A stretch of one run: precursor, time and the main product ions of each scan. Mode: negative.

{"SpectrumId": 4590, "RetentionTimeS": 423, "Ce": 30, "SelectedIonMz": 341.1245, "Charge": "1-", "data": [[341.125, 999], [179.071, 584], [59.013, 173], [89.023, 123], [101.023, 106], [71.013, 105], [133.065, 75], [161.060, 70], [113.023, 55], [119.034, 52]]}

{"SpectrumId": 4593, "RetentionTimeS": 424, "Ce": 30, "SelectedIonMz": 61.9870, "data": [[61.987, 999]]}

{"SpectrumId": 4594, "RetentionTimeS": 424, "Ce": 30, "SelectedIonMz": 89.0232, "data": [[89.023, 999], [71.013, 420], [59.012, 182], [72.778, 111], [61.839, 100], [60.625, 96]]}

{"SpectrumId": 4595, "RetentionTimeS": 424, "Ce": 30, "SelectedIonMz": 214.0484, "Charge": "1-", "data": [[130.086, 999]]}

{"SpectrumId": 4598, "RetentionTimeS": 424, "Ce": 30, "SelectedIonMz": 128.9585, "data": [[67.018, 999], [71.567, 829], [58.160, 656]]}

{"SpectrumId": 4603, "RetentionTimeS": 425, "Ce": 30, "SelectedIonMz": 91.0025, "data": [[67.095, 999], [73.636, 902]]}

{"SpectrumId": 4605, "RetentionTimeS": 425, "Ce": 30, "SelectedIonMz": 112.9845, "data": [[85.028, 999], [76.715, 656], [93.893, 569], [73.167, 563], [63.995, 531]]}

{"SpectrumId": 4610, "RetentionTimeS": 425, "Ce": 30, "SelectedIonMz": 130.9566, "data": [[122.134, 999], [85.028, 975], [96.993, 841], [65.975, 828], [101.126, 822]]}

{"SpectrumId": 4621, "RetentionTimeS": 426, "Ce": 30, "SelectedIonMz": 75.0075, "data": [[75.007, 999], [72.992, 68], [50.011, 6]]}

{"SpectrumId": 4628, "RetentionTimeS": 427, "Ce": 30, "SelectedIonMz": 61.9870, "data": [[61.987, 999]]}

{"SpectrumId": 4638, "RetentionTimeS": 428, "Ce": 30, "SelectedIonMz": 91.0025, "data": [[62.443, 999], [59.334, 966], [50.780, 918]]}

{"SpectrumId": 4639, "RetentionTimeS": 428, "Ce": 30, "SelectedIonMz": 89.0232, "data": [[89.023, 999], [59.013, 569], [71.013, 296], [52.942, 64]]}

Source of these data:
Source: Arabidopsis thaliana
Acquired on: Thermo Q Exactive HF hybrid Orbitrap
Method: HILIC amide, negative mode
Material: plant tissue
Title: Arabidopsis Nit1 knockout metabolomics
Repository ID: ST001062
